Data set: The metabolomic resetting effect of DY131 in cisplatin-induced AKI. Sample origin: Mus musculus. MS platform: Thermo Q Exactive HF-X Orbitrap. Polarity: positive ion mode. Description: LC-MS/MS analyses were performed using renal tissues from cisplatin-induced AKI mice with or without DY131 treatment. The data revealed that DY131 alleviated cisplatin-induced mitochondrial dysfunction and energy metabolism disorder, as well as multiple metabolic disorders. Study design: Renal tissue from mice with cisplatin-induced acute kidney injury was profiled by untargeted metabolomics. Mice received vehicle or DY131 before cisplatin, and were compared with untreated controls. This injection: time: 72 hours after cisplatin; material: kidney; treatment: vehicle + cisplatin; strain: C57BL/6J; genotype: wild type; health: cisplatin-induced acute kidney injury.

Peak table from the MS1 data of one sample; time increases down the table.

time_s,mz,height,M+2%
23,491.3,1.6e5,-
23,148.0,8.9e4,-
23,155.1,5.7e4,-
23,200.1,1.1e4,-
23,71.1,8.8e3,-
24,127.0,1.4e5,-
24,445.4,1.0e5,-
24,256.3,7.8e4,-
25,74.1,4.0e5,-
25,223.1,1.3e5,-
25,414.1,6.7e4,-
26,162.1,1.4e5,-
26,211.2,1.6e4,-
27,154.1,9.8e4,-
27,179.1,3.3e4,-
27,252.1,2.3e4,-
28,265.1,1.5e5,-
28,247.1,1.4e5,-
29,248.1,3.0e5,-
29,151.1,2.6e5,-
29,231.0,1.8e5,-
29,249.1,1.7e5,-
29,214.0,8.6e4,-
30,944.8,1.7e5,-
30,236.1,3.6e4,-
30,429.1,4.1e5,-
30,795.6,3.6e5,-
30,612.2,3.4e5,-
30,308.0,2.5e5,-
30,896.8,2.0e5,-
30,920.8,1.8e5,-
30,898.8,1.7e5,-
30,872.8,1.5e5,-
30,415.1,1.1e5,-
30,918.8,1.1e5,-
30,947.8,8.7e4,-
31,445.1,3.5e5,-
31,311.2,3.4e5,-
31,223.1,3.4e5,-
31,656.5,3.1e5,-
31,503.2,2.5e5,-
31,576.5,1.6e5,-
31,341.3,1.6e5,-
31,641.5,1.6e5,-
31,662.6,1.6e5,-
31,293.2,1.5e5,-
31,704.5,1.3e5,-
31,434.3,1.0e5,-
31,874.8,7.4e4,-
31,190.1,5.3e4,-
31,225.1,4.2e4,-
32,634.5,3.6e5,-
32,445.4,2.2e5,-
32,149.0,1.7e5,-
32,617.5,1.6e5,-
32,609.5,1.1e5,-
32,285.3,9.0e4,-
32,599.5,8.8e4,-
32,165.1,7.3e4,-
32,201.2,3.9e4,-
32,307.2,3.7e4,-
33,636.6,2.0e5,-
33,444.4,1.5e5,-
33,161.1,1.3e5,-
33,608.5,8.0e4,-
33,163.1,5.7e4,-
34,621.6,3.3e5,-
34,226.2,2.6e5,-
34,574.5,2.2e5,-
34,401.3,1.5e5,-
34,257.3,1.3e5,-
34,149.1,1.3e5,-
34,209.2,1.0e5,-
34,189.1,7.1e4,-
34,158.1,5.8e4,-
34,152.1,4.0e4,-
34,177.1,2.4e4,-
35,436.3,3.2e5,-
35,165.9,3.2e5,-
35,372.2,3.1e5,-
35,172.1,3.0e5,-
35,403.2,2.5e5,-
35,156.1,2.4e5,-
35,109.1,2.3e5,-
35,373.1,2.1e5,-
35,142.1,1.7e5,-
35,421.3,1.7e5,-
35,173.1,1.1e5,-
35,159.1,9.6e4,-
36,378.3,3.2e5,-
36,163.9,3.2e5,-
36,160.0,1.8e5,-
36,95.1,1.7e5,-
36,261.3,1.5e5,-
36,695.5,7.6e4,-
37,105.1,1.9e5,-
37,212.2,1.5e5,-
37,157.0,1.0e5,-
38,155.1,3.5e5,-
38,191.2,2.1e5,-
38,627.5,2.1e5,-
38,217.2,2.1e5,-
38,625.5,1.9e5,-
41,140.1,3.0e5,-
44,884.5,4.1e5,-
44,391.3,8.2e4,-
44,217.2,6.9e4,-
45,85.0,1.2e5,-
45,274.3,9.4e4,-
46,361.3,2.7e5,-
46,137.1,1.6e5,-
46,187.1,5.7e4,-
46,649.5,3.8e4,-
47,196.1,2.4e5,-
47,94.1,9.1e4,-
47,209.2,4.3e4,-
48,189.1,3.3e5,-
48,191.1,2.2e5,-
48,207.2,9.0e4,-
48,234.1,7.9e4,-
48,118.1,6.0e4,-
48,127.1,3.1e5,-
48,140.1,3.1e5,-
48,199.1,2.4e5,-
48,680.5,1.6e5,-
48,700.6,1.5e5,-
48,194.2,9.8e4,-
48,146.1,9.3e4,-
48,682.6,9.0e4,-
48,160.0,3.1e4,-
50,148.0,1.4e5,-
50,85.1,8.6e4,-
51,116.1,3.4e5,-
51,95.1,2.1e5,-
51,233.1,2.1e5,-
51,86.1,2.0e5,-
51,158.1,2.0e5,-
51,144.1,1.1e5,-
51,199.2,5.6e4,-
52,789.6,2.8e5,-
52,253.1,1.4e5,-
52,354.0,1.1e5,-
52,157.1,4.5e4,-
52,221.1,4.1e4,-
53,352.0,6.8e4,-
54,94.1,9.2e4,-
55,752.6,2.4e5,-
55,347.2,1.6e5,-
57,330.3,8.1e4,-
57,149.1,7.2e4,-
58,81.0,3.2e5,-
58,208.2,3.2e5,-
58,219.1,1.2e5,-
58,142.1,1.1e5,-
58,143.1,9.4e4,-
58,89.1,2.7e5,-
59,282.3,2.5e5,-
60,140.1,3.4e5,-
60,730.5,3.2e5,-
61,603.5,3.8e5,-
61,627.5,3.3e5,-
61,79.0,3.2e5,-
61,300.3,2.3e5,-
61,91.0,1.3e5,-
62,575.5,3.0e5,-
62,304.3,2.8e5,-
62,169.1,2.7e5,-
62,100.1,2.1e5,-
63,878.6,2.8e5,-
63,161.1,2.6e5,-
63,860.6,1.5e5,-
65,99.1,1.5e5,-
66,344.3,2.0e5,-
67,83.1,3.7e5,-
67,81.0,1.1e5,-
67,156.1,8.1e4,-
68,132.1,7.5e4,-
68,207.2,7.3e4,-
69,206.1,2.6e5,-
70,716.5,1.0e5,-
70,144.1,8.0e4,-
70,330.2,7.5e4,-
71,224.1,1.1e5,-
71,245.1,8.6e4,-
72,143.1,7.0e4,-
73,778.6,3.7e5,-
73,88.1,2.5e5,-
73,81.0,1.7e5,-
73,160.0,6.6e4,-
74,140.1,2.3e5,-
74,700.6,1.0e5,-
75,751.5,3.9e5,-
75,838.6,1.7e5,-
75,232.1,1.6e5,-
75,90.1,1.4e5,-
76,771.6,1.8e5,-
76,99.1,1.6e5,-
76,879.6,1.3e5,-
76,98.0,7.7e4,-
76,274.2,7.6e4,-
76,154.1,1.0e5,-
76,188.1,6.2e4,-
77,773.5,1.6e5,-
78,85.1,1.4e5,-
78,191.1,1.3e5,-
79,129.1,2.3e5,-
82,390.3,4.1e5,-
82,127.1,3.4e5,-
82,304.3,1.1e5,-
83,181.0,8.4e4,-
84,140.1,2.0e5,-
84,99.1,1.5e5,-
84,777.6,1.5e5,-
84,252.3,1.5e5,-
85,82.1,1.0e5,-
85,199.2,8.0e4,-
86,628.5,7.2e4,-
86,74.1,3.8e5,-
86,346.2,1.2e5,-
86,649.5,7.9e4,-
87,137.0,8.9e4,-
88,702.5,7.8e4,-
89,144.1,3.9e5,-
89,96.0,5.9e4,-
89,185.1,5.9e4,-
90,74.2,2.6e5,-
90,385.3,1.5e5,-
90,300.3,1.1e5,-
92,183.1,1.7e5,-
93,94.1,1.3e5,-
95,140.1,3.7e5,-
95,83.1,4.0e5,-
95,187.1,5.6e4,-
96,84.1,1.8e5,-
97,359.1,8.5e4,-
99,99.1,2.6e5,-
100,138.1,1.8e5,-
100,82.0,6.5e4,-
102,296.1,1.9e5,-
103,88.1,1.2e5,-
103,142.1,8.6e4,-
105,150.1,2.9e5,-
105,154.1,6.3e4,-
105,256.3,2.8e5,-
105,385.3,1.0e5,-
106,86.1,3.4e5,-
107,838.6,1.3e5,-
107,212.2,1.1e5,-
107,148.1,1.0e5,-
107,337.3,8.2e4,-
109,371.2,1.2e5,-
109,626.5,8.8e4,-
109,583.5,7.3e4,-
110,84.1,2.9e5,-
110,337.3,7.8e4,-
110,187.1,6.4e4,-
110,308.1,5.6e4,-
110,199.1,5.0e4,-
111,753.6,1.9e5,-
111,779.6,1.6e5,-
111,90.1,1.5e5,-
111,98.1,9.0e4,-
113,168.1,8.5e4,-
114,95.0,1.4e5,-
114,339.3,7.4e4,-
114,625.5,1.4e5,-
116,85.1,1.4e5,-
116,224.1,8.0e4,-
118,728.6,1.6e5,-
118,394.3,8.9e4,-
119,771.6,2.4e5,-
119,194.2,1.1e5,-
120,74.1,2.6e5,-
120,95.1,2.1e5,-
120,226.2,1.2e5,-
121,171.1,1.7e5,-
121,100.1,1.2e5,-
122,706.5,1.2e5,-
122,244.2,1.2e5,-
124,241.0,8.6e4,-
124,339.3,7.6e4,-
124,96.0,5.5e4,-
125,86.1,1.9e5,-
125,94.0,6.6e4,-
125,337.3,1.1e5,-
125,838.6,1.1e5,-
127,232.1,2.6e5,-
127,727.5,1.4e5,-
127,144.1,7.7e4,-
128,302.3,3.9e5,-
128,74.1,2.3e5,-
128,162.1,1.7e5,-
128,237.2,4.2e4,-
129,340.1,8.0e4,-
129,779.6,7.2e4,-
129,154.1,5.0e4,-
130,765.5,3.8e5,-
130,726.5,2.9e5,-
130,167.1,2.1e5,-
130,199.2,5.1e4,-
130,79.9,4.5e4,-
130,75.5,3.3e4,-
131,703.5,1.1e5,-
131,623.5,7.8e4,-
131,185.0,4.4e4,-
132,74.1,2.4e5,-
132,166.0,1.1e5,-
132,247.1,5.0e4,-
133,232.1,1.3e5,-
134,754.5,1.7e5,-
134,140.1,2.9e5,-
134,139.0,2.6e5,-
134,251.1,5.1e4,-
135,770.6,4.0e5,-
135,86.1,2.1e5,-
135,148.1,6.4e4,-
136,813.6,2.2e5,-
136,90.1,1.9e5,-
136,599.5,1.8e5,-
136,194.2,1.1e5,-
136,80.0,5.4e4,-
137,743.5,3.3e5,-
137,700.5,1.4e5,-
137,773.6,1.1e5,-
137,94.1,8.6e4,-
137,207.2,8.4e4,-
138,337.2,7.8e4,-
138,163.0,5.9e4,-
139,702.5,1.8e5,-
139,152.1,4.5e4,-
139,228.3,4.2e4,-
140,140.1,2.5e5,-
140,211.1,1.6e5,-
140,368.4,7.4e4,-
140,755.5,7.2e4,-
141,218.1,7.9e4,-
141,237.2,5.4e4,-
141,381.2,5.3e4,-
144,747.6,3.5e5,-
144,717.5,1.9e5,-
144,718.6,1.9e5,-
144,704.5,9.0e4,-
144,118.1,7.6e4,-
144,209.2,3.6e4,-
145,603.5,5.6e4,-
146,212.2,1.5e5,-
146,167.1,7.7e4,-
147,707.5,2.2e5,-
147,288.3,1.3e5,-
147,258.1,8.7e4,-
147,692.6,7.6e4,-
147,360.3,7.2e4,-
147,179.1,4.6e4,-
147,228.2,3.5e4,-
148,716.5,4.1e5,-
148,720.6,2.2e5,-
148,303.1,6.8e4,-
148,398.8,4.9e4,-
148,193.1,3.4e4,-
149,150.1,3.5e5,-
149,84.1,2.3e5,-
149,764.5,2.3e5,-
149,575.5,6.5e4,-
149,149.1,2.9e4,-
150,140.1,2.6e5,-
150,180.1,1.2e5,-
150,143.1,8.1e4,-
151,83.1,3.4e5,-
151,160.1,1.3e5,-
151,144.1,9.2e4,-
151,132.1,8.8e4,-
152,260.1,1.5e5,-
152,159.1,1.1e5,-
152,141.1,7.0e4,-
152,205.1,7.0e4,-
152,167.1,6.1e4,-
152,146.0,4.5e4,-
152,438.4,3.7e4,-
153,138.1,2.1e5,-
153,253.1,1.3e5,-
153,120.1,7.3e4,-
153,121.1,3.3e4,-
154,186.1,1.8e5,-
154,178.1,1.2e5,-
154,326.1,1.0e5,-
154,220.1,3.8e4,-
154,169.1,2.4e5,-
154,199.0,1.7e5,-
154,313.3,5.7e4,-
154,868.6,4.3e4,-
155,165.1,2.8e5,-
155,285.1,2.4e5,-
155,247.1,1.1e5,-
155,167.2,7.3e4,-
155,200.0,7.2e4,-
155,82.0,5.0e4,-
155,272.1,4.8e4,-
156,129.1,2.9e5,-
156,386.3,1.6e5,-
156,81.0,1.4e5,-
